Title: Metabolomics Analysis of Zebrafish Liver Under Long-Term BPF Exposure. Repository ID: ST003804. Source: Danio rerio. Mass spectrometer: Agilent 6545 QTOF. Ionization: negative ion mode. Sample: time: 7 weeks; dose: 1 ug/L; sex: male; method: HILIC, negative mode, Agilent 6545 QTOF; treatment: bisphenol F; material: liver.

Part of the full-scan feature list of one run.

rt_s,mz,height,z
165,329.1,4.2e2,-
166,395.0,5.8e2,-
167,221.0,4.0e3,-
167,117.0,2.5e3,-
167,89.0,1.7e3,-
167,157.1,4.6e2,-
168,266.1,1.0e3,-
169,149.0,6.1e2,-
169,312.1,5.9e2,-
170,134.0,7.6e3,-
170,263.0,2.5e3,1
170,448.0,5.4e2,-
171,71.0,5.2e2,-
172,166.0,1.4e4,1
172,87.0,5.7e2,-
173,143.1,5.4e2,-
173,135.1,5.1e2,-
174,340.0,7.4e2,-
176,91.0,9.5e2,-
177,143.1,5.4e2,-
178,343.1,5.5e2,-
178,101.0,4.2e2,-
179,196.0,1.2e3,-
182,297.2,4.1e2,-
184,210.0,3.1e3,1
185,196.0,1.5e3,-
186,89.0,3.6e3,-
187,115.1,7.2e2,-
187,103.0,5.9e2,-
190,111.0,1.8e3,-
191,89.0,6.0e3,-
191,243.1,4.1e2,-
192,87.0,4.7e2,-
193,157.1,6.1e2,-
195,89.0,6.5e3,-
195,143.1,4.4e2,-
195,208.9,4.2e2,-
197,194.9,1.8e3,-
198,218.1,5.5e3,1
198,392.1,9.0e2,-
